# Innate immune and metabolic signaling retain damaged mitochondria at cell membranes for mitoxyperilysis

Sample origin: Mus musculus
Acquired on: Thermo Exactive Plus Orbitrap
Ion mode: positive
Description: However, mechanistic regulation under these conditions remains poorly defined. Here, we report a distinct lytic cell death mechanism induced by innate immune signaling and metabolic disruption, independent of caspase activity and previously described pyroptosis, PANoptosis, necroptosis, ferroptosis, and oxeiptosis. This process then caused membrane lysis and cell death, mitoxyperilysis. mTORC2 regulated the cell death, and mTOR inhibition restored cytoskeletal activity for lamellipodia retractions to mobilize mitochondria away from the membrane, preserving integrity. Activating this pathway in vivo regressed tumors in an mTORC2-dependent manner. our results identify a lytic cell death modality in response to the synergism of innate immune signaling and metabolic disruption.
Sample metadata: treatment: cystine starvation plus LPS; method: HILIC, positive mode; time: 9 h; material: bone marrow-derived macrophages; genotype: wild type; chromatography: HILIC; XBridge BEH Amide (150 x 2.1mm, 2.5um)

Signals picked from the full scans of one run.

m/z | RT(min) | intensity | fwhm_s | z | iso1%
208.169 | 12.58 | 6.8e5 | 14 | - | -
405.138 | 12.58 | 4.1e5 | 9 | - | -
433.330 | 12.58 | 2.8e5 | 361 | - | -
451.217 | 12.58 | 2.6e5 | 9 | - | -
315.203 | 12.58 | 2.1e5 | 23 | - | -
110.071 | 12.58 | 2.0e5 | 86 | - | -
243.206 | 12.58 | 1.9e5 | 23 | - | -
267.986 | 12.62 | 1.2e6 | 30 | - | -
118.086 | 12.62 | 1.0e6 | 78 | - | -
256.849 | 12.62 | 8.2e5 | 28 | - | -
485.357 | 12.62 | 5.5e5 | 35 | 1 | 29
497.058 | 12.62 | 4.5e5 | 23 | - | -
493.178 | 12.62 | 4.3e5 | 21 | - | -
129.102 | 12.62 | 3.6e5 | 70 | - | -
543.185 | 12.62 | 3.5e5 | 19 | - | -
265.128 | 12.62 | 3.4e5 | 14 | - | -
451.156 | 12.62 | 3.4e5 | 9 | - | -
185.164 | 12.62 | 3.3e5 | 21 | - | -
289.226 | 12.62 | 3.3e5 | 9 | - | -
271.205 | 12.62 | 2.8e5 | 144 | - | -
371.314 | 12.62 | 2.5e5 | 240 | - | -
267.980 | 12.62 | 2.2e5 | 21 | - | -
284.134 | 12.66 | 2.5e6 | 23 | 1 | 9
270.110 | 12.66 | 2.4e6 | 23 | 1 | 29
384.770 | 12.66 | 1.4e6 | 26 | 2 | 51
106.086 | 12.66 | 1.3e6 | 12 | - | -
196.169 | 12.66 | 7.9e5 | 12 | - | -
174.055 | 12.66 | 5.9e5 | 28 | - | -
253.191 | 12.66 | 5.0e5 | 9 | - | -
268.149 | 12.66 | 4.0e5 | 26 | - | -
244.144 | 12.66 | 4.0e5 | 9 | - | -
216.195 | 12.66 | 3.8e5 | 19 | - | -
165.137 | 12.66 | 2.9e5 | 387 | - | -
266.088 | 12.66 | 2.8e5 | 21 | - | -
273.220 | 12.66 | 2.2e5 | 30 | - | -
444.055 | 12.70 | 1.5e6 | 42 | - | -
116.143 | 12.70 | 1.2e6 | 21 | - | -
268.217 | 12.70 | 9.9e5 | 14 | - | -
226.191 | 12.70 | 7.6e5 | 14 | - | -
442.058 | 12.70 | 5.1e5 | 37 | - | -
120.080 | 12.70 | 4.4e5 | 9 | - | -
133.960 | 12.70 | 3.3e5 | 90 | - | -
341.294 | 12.70 | 2.9e5 | 12 | - | -
157.013 | 12.70 | 2.2e5 | 146 | - | -
268.160 | 12.70 | 1.9e5 | 16 | - | -
148.112 | 12.70 | 1.9e5 | 21 | - | -
313.153 | 12.74 | 2.4e6 | 14 | 1 | 21
269.185 | 12.74 | 1.5e6 | 12 | - | -
267.989 | 12.74 | 1.2e6 | 19 | 1 | 11
73.028 | 12.74 | 1.0e6 | 16 | - | -
61.028 | 12.74 | 7.8e5 | 23 | - | -
184.169 | 12.74 | 6.6e5 | 16 | - | -
311.145 | 12.74 | 6.3e5 | 23 | - | -
217.014 | 12.74 | 5.3e5 | 19 | - | -
499.056 | 12.74 | 5.3e5 | 37 | - | -
249.196 | 12.74 | 3.2e5 | 12 | - | -
357.999 | 12.74 | 2.6e5 | 21 | - | -
846.474 | 12.74 | 2.5e5 | 103 | 1 | 69
158.154 | 12.74 | 2.4e5 | 16 | - | -
366.151 | 12.74 | 2.2e5 | 16 | - | -
137.058 | 12.78 | 1.3e6 | 21 | - | -
172.119 | 12.78 | 1.1e6 | 19 | - | -
227.124 | 12.78 | 9.6e5 | 16 | - | -
247.143 | 12.78 | 7.3e5 | 21 | 1 | 17
71.013 | 12.78 | 6.2e5 | 21 | - | -
101.060 | 12.78 | 5.5e5 | 9 | - | -
178.072 | 12.78 | 5.0e5 | 23 | - | -
69.033 | 12.78 | 4.5e5 | 23 | - | -
237.134 | 12.78 | 3.8e5 | 21 | - | -
61.028 | 12.78 | 3.6e5 | 23 | - | -
418.142 | 12.78 | 3.4e5 | 14 | - | -
133.049 | 12.78 | 3.1e5 | 21 | - | -
73.027 | 12.78 | 2.6e5 | 23 | - | -
348.175 | 12.78 | 2.5e5 | 23 | - | -
312.110 | 12.78 | 2.4e5 | 26 | - | -
85.028 | 12.78 | 2.2e5 | 23 | - | -
376.059 | 12.78 | 1.9e5 | 12 | - | -
67.150 | 12.78 | 1.9e5 | 16 | - | -
89.507 | 12.81 | 2.0e6 | 14 | - | -
202.180 | 12.81 | 1.2e6 | 9 | - | -
101.071 | 12.81 | 7.8e5 | 79 | - | -
526.313 | 12.81 | 6.5e5 | 14 | 1 | 31
245.189 | 12.81 | 3.7e5 | 35 | - | -
501.052 | 12.81 | 3.6e5 | 44 | - | -
153.138 | 12.81 | 3.5e5 | 12 | - | -
268.056 | 12.81 | 3.4e5 | 26 | - | -
585.373 | 12.81 | 3.3e5 | 19 | - | -
135.053 | 12.81 | 2.9e5 | 23 | - | -
381.161 | 12.81 | 2.3e5 | 12 | - | -
174.148 | 12.81 | 1.9e5 | 21 | - | -
293.190 | 12.85 | 1.1e6 | 23 | 2 | 35
115.063 | 12.85 | 5.0e5 | 19 | - | -
187.126 | 12.85 | 4.9e5 | 399 | - | -
582.232 | 12.85 | 3.3e5 | 12 | - | -
117.113 | 12.85 | 2.9e5 | 21 | - | -
60.064 | 12.85 | 2.6e5 | 42 | - | -
191.048 | 12.85 | 2.3e5 | 14 | - | -
90.063 | 12.85 | 2.2e5 | 42 | - | -
235.180 | 12.85 | 2.1e5 | 14 | - | -
201.159 | 12.85 | 2.0e5 | 9 | - | -
187.180 | 12.85 | 1.9e5 | 7 | - | -
219.012 | 12.85 | 1.8e5 | 19 | - | -
164.056 | 12.89 | 1.8e6 | 28 | 1 | 6
208.071 | 12.89 | 1.5e6 | 12 | 1 | 12
352.164 | 12.89 | 4.6e5 | 12 | - | -
190.061 | 12.89 | 4.5e5 | 12 | - | -
524.297 | 12.89 | 4.1e5 | 12 | - | -
451.155 | 12.89 | 3.8e5 | 9 | - | -
318.299 | 12.89 | 3.4e5 | 12 | - | -
188.070 | 12.89 | 2.3e5 | 14 | - | -
227.079 | 12.89 | 1.9e5 | 19 | - | -
115.123 | 12.93 | 2.1e6 | 12 | 1 | 6
239.175 | 12.93 | 8.9e5 | 9 | - | -
361.272 | 12.93 | 4.8e5 | 10 | - | -
341.303 | 12.93 | 3.7e5 | 9 | - | -
243.170 | 12.93 | 3.4e5 | 7 | - | -
316.283 | 12.93 | 3.2e5 | 12 | - | -
302.195 | 12.93 | 2.9e5 | 10 | - | -
212.175 | 12.93 | 2.6e5 | 17 | - | -
362.757 | 12.93 | 2.3e5 | 10 | - | -
206.084 | 12.97 | 1.8e6 | 40 | - | -
236.094 | 12.97 | 9.1e5 | 137 | - | -
131.962 | 12.97 | 6.8e5 | 92 | - | -
204.086 | 12.97 | 2.1e5 | 33 | - | -
120.982 | 12.97 | 1.8e5 | 52 | - | -
113.963 | 13.01 | 2.3e6 | 50 | - | -
105.954 | 13.01 | 1.5e6 | 90 | - | -
123.964 | 13.01 | 1.3e6 | 59 | - | -
111.020 | 13.01 | 1.0e6 | 50 | - | -
120.081 | 13.01 | 7.7e5 | 26 | - | -
213.982 | 13.01 | 7.3e5 | 71 | - | -
99.013 | 13.01 | 7.1e5 | 43 | - | -
110.521 | 13.01 | 6.0e5 | 45 | - | -
233.914 | 13.01 | 5.3e5 | 47 | - | -
339.288 | 13.01 | 4.7e5 | 12 | - | -
235.912 | 13.01 | 4.1e5 | 50 | - | -
215.979 | 13.01 | 2.8e5 | 57 | - | -
353.827 | 13.01 | 2.4e5 | 45 | - | -
136.112 | 13.01 | 2.3e5 | 12 | - | -
145.979 | 13.01 | 2.2e5 | 36 | - | -
369.065 | 13.01 | 1.9e5 | 26 | - | -
185.128 | 13.01 | 1.9e5 | 24 | - | -
322.872 | 13.01 | 1.8e5 | 52 | - | -
215.175 | 13.05 | 3.9e5 | 17 | - | -
227.175 | 13.05 | 2.9e5 | 17 | - | -
267.206 | 13.09 | 3.1e5 | 14 | - | -
605.307 | 13.09 | 1.9e5 | 10 | - | -
130.086 | 13.13 | 1.6e6 | 19 | - | -
601.333 | 13.13 | 1.0e6 | 10 | 1 | 26
341.304 | 13.13 | 5.9e5 | 10 | - | -
166.072 | 13.13 | 4.0e5 | 22 | - | -
691.227 | 13.13 | 3.4e5 | 10 | - | -
195.114 | 13.13 | 3.0e5 | 57 | - | -
101.107 | 13.13 | 2.4e5 | 17 | - | -
61.040 | 13.13 | 2.2e5 | 22 | - | -
227.211 | 13.13 | 1.9e5 | 14 | - | -
260.185 | 13.17 | 1.3e6 | 12 | 1 | 13
603.291 | 13.17 | 9.7e5 | 10 | 1 | 33
621.301 | 13.17 | 3.9e5 | 10 | - | -
315.203 | 13.17 | 2.9e5 | 14 | - | -
88.112 | 13.21 | 2.5e6 | 12 | - | -
581.307 | 13.21 | 1.2e6 | 10 | 1 | 30
587.354 | 13.21 | 7.7e5 | 12 | 1 | 32
198.160 | 13.21 | 4.3e5 | 12 | - | -
253.227 | 13.21 | 4.0e5 | 10 | - | -
599.317 | 13.21 | 4.0e5 | 10 | - | -
116.045 | 13.25 | 1.1e6 | 19 | - | -
298.113 | 13.25 | 2.7e5 | 17 | - | -
269.221 | 13.25 | 2.5e5 | 14 | - | -
225.159 | 13.25 | 2.2e5 | 14 | - | -
292.102 | 13.29 | 2.5e6 | 17 | 1 | 11
281.115 | 13.29 | 9.8e5 | 17 | - | -
585.338 | 13.29 | 5.4e5 | 10 | - | -
132.102 | 13.29 | 5.2e5 | 12 | - | -
378.237 | 13.29 | 4.0e5 | 17 | - | -
152.056 | 13.29 | 3.7e5 | 22 | - | -
126.066 | 13.29 | 3.2e5 | 24 | - | -
237.195 | 13.29 | 2.2e5 | 12 | - | -
342.237 | 13.29 | 2.1e5 | 38 | - | -
116.107 | 13.29 | 2.0e5 | 26 | - | -
171.207 | 13.33 | 9.0e5 | 10 | - | -
700.569 | 13.33 | 7.6e5 | 10 | 1 | 51
122.096 | 13.33 | 6.7e5 | 14 | - | -
171.173 | 13.33 | 5.6e5 | 7 | - | -
242.174 | 13.33 | 5.5e5 | 10 | - | -
171.090 | 13.33 | 5.4e5 | 12 | - | -
271.262 | 13.33 | 5.1e5 | 10 | - | -
862.620 | 13.33 | 4.7e5 | 10 | 1 | 60
520.508 | 13.33 | 4.3e5 | 10 | 1 | 35
202.154 | 13.33 | 4.3e5 | 7 | - | -
362.757 | 13.33 | 3.2e5 | 10 | 2 | 39
682.558 | 13.33 | 2.6e5 | 10 | - | -
171.088 | 13.33 | 2.6e5 | 7 | - | -
604.322 | 13.33 | 2.4e5 | 12 | - | -
119.085 | 13.33 | 2.4e5 | 19 | - | -
352.164 | 13.33 | 2.3e5 | 14 | - | -
538.518 | 13.33 | 2.2e5 | 10 | - | -
577.362 | 13.33 | 1.9e5 | 10 | 2 | 84
89.507 | 13.37 | 2.3e6 | 17 | - | -
136.112 | 13.37 | 2.0e6 | 17 | 1 | 8
153.138 | 13.37 | 1.6e6 | 12 | - | -
123.079 | 13.37 | 8.3e5 | 29 | - | -
114.091 | 13.37 | 7.5e5 | 17 | - | -
125.107 | 13.37 | 4.9e5 | 34 | - | -
96.081 | 13.37 | 4.1e5 | 14 | - | -
555.291 | 13.37 | 4.1e5 | 10 | - | -
180.159 | 13.41 | 2.5e6 | 411 | - | -
184.933 | 13.41 | 1.3e6 | 199 | - | -
559.322 | 13.41 | 4.9e5 | 10 | - | -
176.953 | 13.41 | 3.8e5 | 149 | - | -
452.648 | 13.41 | 2.6e5 | 10 | - | -
381.187 | 13.41 | 2.4e5 | 22 | - | -
438.674 | 13.41 | 2.2e5 | 14 | - | -
130.065 | 13.41 | 2.1e5 | 12 | - | -
160.933 | 13.41 | 1.9e5 | 48 | - | -
157.133 | 13.45 | 1.7e6 | 14 | 1 | 8
377.144 | 13.45 | 1.6e6 | 10 | 1 | 14
213.196 | 13.45 | 1.0e6 | 12 | 1 | 8
184.169 | 13.45 | 9.5e5 | 19 | 1 | 14
391.175 | 13.45 | 5.2e5 | 10 | - | -
155.154 | 13.45 | 4.9e5 | 12 | - | -
169.133 | 13.45 | 3.0e5 | 24 | - | -
132.138 | 13.45 | 2.7e5 | 10 | - | -
271.177 | 13.45 | 2.0e5 | 14 | - | -
200.521 | 13.49 | 6.8e5 | 10 | 3 | 27
239.211 | 13.49 | 3.7e5 | 12 | - | -
265.195 | 13.49 | 2.6e5 | 24 | - | -
318.180 | 13.53 | 1.5e6 | 12 | 1 | 16
272.185 | 13.53 | 6.0e5 | 10 | - | -
244.214 | 13.53 | 5.0e5 | 10 | - | -
321.193 | 13.57 | 3.0e5 | 17 | - | -
184.144 | 13.61 | 1.3e6 | 12 | - | -
124.112 | 13.61 | 2.2e5 | 12 | - | -
465.344 | 13.65 | 1.0e6 | 9 | 1 | 21
225.195 | 13.65 | 6.6e5 | 9 | - | -
156.138 | 13.65 | 4.5e5 | 19 | - | -
119.035 | 13.65 | 3.6e5 | 9 | - | -
137.001 | 13.65 | 3.4e5 | 31 | - | -
110.034 | 13.65 | 2.5e5 | 7 | - | -
137.087 | 13.69 | 1.0e6 | 7 | - | -
485.357 | 13.69 | 5.2e5 | 14 | 1 | 30
307.266 | 13.69 | 4.8e5 | 9 | - | -
521.334 | 13.69 | 3.8e5 | 14 | 1 | 31
172.169 | 13.69 | 2.9e5 | 12 | - | -
161.092 | 13.69 | 2.2e5 | 19 | - | -
342.176 | 13.69 | 2.1e5 | 7 | - | -
187.144 | 13.73 | 2.4e6 | 12 | 1 | 11
441.244 | 13.73 | 1.5e6 | 7 | 1 | 17
119.035 | 13.73 | 1.5e6 | 16 | - | -
354.176 | 13.73 | 1.4e6 | 9 | - | -
368.172 | 13.73 | 1.4e6 | 23 | 1 | 18
137.003 | 13.73 | 1.3e6 | 7 | - | -
228.097 | 13.73 | 8.8e5 | 12 | - | -
496.177 | 13.73 | 8.3e5 | 9 | - | -
99.091 | 13.73 | 5.2e5 | 12 | - | -
251.069 | 13.73 | 4.8e5 | 9 | - | -
406.214 | 13.73 | 3.9e5 | 9 | - | -
286.150 | 13.73 | 2.4e5 | 16 | - | -
162.058 | 13.73 | 2.3e5 | 74 | - | -
382.145 | 13.73 | 1.9e5 | 26 | - | -
266.138 | 13.77 | 1.4e6 | 9 | - | -
137.089 | 13.77 | 7.2e5 | 9 | - | -
141.999 | 13.77 | 3.7e5 | 16 | - | -
213.159 | 13.77 | 2.9e5 | 16 | - | -
356.130 | 13.77 | 2.7e5 | 26 | - | -
137.088 | 13.81 | 1.2e6 | 19 | - | -
197.164 | 13.81 | 7.9e5 | 12 | - | -
128.082 | 13.81 | 6.8e5 | 12 | - | -
88.050 | 13.81 | 3.5e5 | 21 | - | -
71.037 | 13.81 | 2.4e5 | 64 | - | -
115.964 | 13.81 | 2.3e5 | 109 | - | -
391.052 | 13.85 | 1.2e6 | 101 | - | -
137.004 | 13.85 | 1.0e6 | 14 | - | -
88.087 | 13.85 | 8.3e5 | 12 | - | -
450.046 | 13.85 | 5.3e5 | 50 | - | -
171.959 | 13.85 | 4.7e5 | 94 | - | -
137.029 | 13.85 | 3.6e5 | 28 | - | -
144.113 | 13.85 | 3.6e5 | 12 | - | -
178.143 | 13.85 | 2.0e5 | 28 | - | -
244.153 | 13.88 | 9.6e5 | 16 | 1 | 18
141.102 | 13.88 | 6.2e5 | 12 | - | -
154.977 | 13.88 | 6.0e5 | 125 | - | -
84.081 | 13.88 | 4.6e5 | 16 | - | -
73.076 | 13.88 | 4.2e5 | 12 | - | -
228.170 | 13.88 | 2.1e5 | 7 | - | -
199.001 | 13.92 | 2.4e6 | 130 | 1 | 9
89.507 | 13.92 | 2.2e6 | 12 | - | -
111.020 | 13.92 | 1.8e6 | 71 | - | -
133.927 | 13.92 | 1.7e6 | 88 | - | -
123.117 | 13.92 | 1.4e6 | 12 | - | -
99.512 | 13.92 | 1.3e6 | 107 | - | -
196.909 | 13.92 | 1.2e6 | 9 | - | -
111.091 | 13.92 | 1.0e6 | 19 | - | -
186.930 | 13.92 | 1.0e6 | 202 | - | -
198.906 | 13.92 | 9.7e5 | 74 | - | -
133.930 | 13.92 | 8.1e5 | 156 | - | -
149.940 | 13.92 | 7.8e5 | 90 | - | -
112.018 | 13.92 | 7.5e5 | 71 | - | -
312.801 | 13.92 | 6.9e5 | 9 | - | -
176.952 | 13.92 | 6.4e5 | 97 | - | -
206.175 | 13.92 | 6.3e5 | 14 | - | -
186.162 | 13.92 | 6.3e5 | 9 | - | -
168.138 | 13.92 | 5.8e5 | 7 | - | -
130.933 | 13.92 | 5.7e5 | 87 | - | -
100.510 | 13.92 | 5.0e5 | 23 | - | -
360.979 | 13.92 | 4.9e5 | 26 | - | -
170.961 | 13.92 | 4.7e5 | 230 | - | -
253.028 | 13.92 | 4.6e5 | 127 | - | -
112.075 | 13.92 | 4.0e5 | 12 | - | -
310.804 | 13.92 | 3.8e5 | 12 | 1 | 33
353.827 | 13.92 | 3.7e5 | 9 | - | -
173.956 | 13.92 | 3.4e5 | 127 | - | -
322.872 | 13.92 | 3.4e5 | 12 | - | -
527.880 | 13.92 | 3.3e5 | 9 | - | -
335.080 | 13.92 | 3.1e5 | 19 | - | -
351.831 | 13.92 | 3.1e5 | 26 | 1 | 22
135.925 | 13.92 | 3.1e5 | 156 | - | -
129.934 | 13.92 | 2.9e5 | 40 | - | -
200.903 | 13.92 | 2.9e5 | 16 | - | -
525.882 | 13.92 | 2.8e5 | 26 | - | -
90.507 | 13.92 | 2.6e5 | 28 | - | -
151.937 | 13.92 | 2.5e5 | 21 | - | -
132.930 | 13.92 | 2.5e5 | 81 | - | -
178.949 | 13.92 | 2.5e5 | 95 | - | -
314.802 | 13.92 | 2.2e5 | 26 | - | -
67.029 | 13.92 | 2.1e5 | 26 | - | -
98.961 | 13.92 | 2.0e5 | 50 | - | -
116.972 | 13.92 | 2.0e5 | 21 | - | -
529.878 | 13.92 | 1.8e5 | 21 | - | -
247.166 | 13.96 | 2.1e6 | 12 | - | -
297.126 | 13.96 | 1.1e6 | 16 | 1 | 22
185.128 | 13.96 | 1.1e6 | 16 | 1 | 10
102.091 | 13.96 | 8.1e5 | 12 | - | -
72.081 | 13.96 | 5.2e5 | 12 | - | -
203.177 | 13.96 | 4.3e5 | 9 | - | -
733.955 | 13.96 | 4.2e5 | 24 | 2 | 63
85.065 | 13.96 | 4.2e5 | 12 | - | -
316.222 | 13.96 | 3.7e5 | 16 | - | -
340.160 | 13.96 | 3.5e5 | 9 | - | -
135.927 | 13.96 | 2.9e5 | 66 | - | -
137.026 | 13.96 | 2.4e5 | 26 | - | -
226.074 | 13.96 | 2.1e5 | 19 | - | -
605.060 | 13.96 | 2.0e5 | 28 | - | -
281.115 | 14.00 | 1.4e6 | 12 | - | -
513.266 | 14.00 | 8.9e5 | 12 | 1 | 26
137.063 | 14.00 | 5.7e5 | 21 | - | -
137.030 | 14.00 | 4.4e5 | 21 | - | -
204.122 | 14.00 | 4.1e5 | 12 | - | -
339.168 | 14.00 | 3.7e5 | 14 | - | -
137.090 | 14.00 | 2.8e5 | 14 | - | -
137.024 | 14.00 | 2.5e5 | 16 | - | -
137.066 | 14.00 | 2.3e5 | 14 | - | -
137.015 | 14.00 | 2.2e5 | 9 | - | -
137.068 | 14.00 | 2.2e5 | 14 | - | -
346.221 | 14.00 | 2.0e5 | 7 | - | -
692.915 | 14.00 | 2.0e5 | 17 | 2 | 75
119.035 | 14.04 | 2.1e6 | 9 | 1 | 7
400.009 | 14.04 | 1.7e6 | 28 | 1 | 9
143.118 | 14.04 | 1.7e6 | 12 | - | -
358.983 | 14.04 | 1.6e6 | 28 | - | -
110.035 | 14.04 | 1.6e6 | 12 | - | -
270.085 | 14.04 | 1.2e6 | 26 | - | -
221.169 | 14.04 | 1.1e6 | 9 | 2 | 34
328.137 | 14.04 | 9.9e5 | 28 | 1 | 31
819.284 | 14.04 | 6.0e5 | 14 | 1 | 46
314.145 | 14.04 | 5.9e5 | 26 | - | -
291.069 | 14.04 | 4.9e5 | 28 | - | -
146.117 | 14.04 | 4.4e5 | 19 | - | -
226.941 | 14.04 | 4.4e5 | 28 | - | -
627.061 | 14.04 | 2.8e5 | 12 | - | -
399.012 | 14.04 | 2.8e5 | 24 | - | -
357.985 | 14.04 | 2.4e5 | 12 | - | -
120.019 | 14.04 | 2.3e5 | 28 | - | -
328.160 | 14.04 | 2.0e5 | 12 | - | -
705.860 | 14.08 | 1.6e6 | 14 | 2 | 70
274.091 | 14.08 | 1.5e6 | 17 | 1 | 19
669.896 | 14.08 | 7.4e5 | 14 | 2 | 93
134.117 | 14.08 | 5.7e5 | 7 | - | -
314.091 | 14.08 | 4.2e5 | 16 | - | -
116.107 | 14.08 | 3.6e5 | 14 | - | -
700.569 | 14.08 | 2.1e5 | 14 | - | -
292.102 | 14.12 | 1.2e6 | 14 | 1 | 12
442.058 | 14.12 | 7.9e5 | 80 | - | -
499.056 | 14.12 | 7.3e5 | 47 | - | -
720.947 | 14.12 | 3.5e5 | 21 | - | -
657.232 | 14.12 | 2.1e5 | 9 | - | -
734.961 | 14.12 | 2.0e5 | 43 | 2 | 67
444.055 | 14.16 | 1.7e6 | 99 | - | -
139.988 | 14.16 | 7.1e5 | 45 | - | -
395.046 | 14.16 | 5.7e5 | 101 | - | -
60.081 | 14.16 | 3.8e5 | 19 | - | -
182.084 | 14.16 | 2.2e5 | 17 | - | -
446.052 | 14.20 | 2.1e6 | 80 | - | -
232.154 | 14.20 | 2.0e6 | 14 | 1 | 12
104.135 | 14.20 | 9.9e5 | 10 | - | -
89.507 | 14.20 | 9.8e5 | 63 | - | -
104.095 | 14.20 | 4.3e5 | 14 | - | -
88.050 | 14.20 | 4.2e5 | 12 | - | -
524.851 | 14.20 | 2.8e5 | 29 | - | -
258.169 | 14.20 | 2.8e5 | 12 | - | -
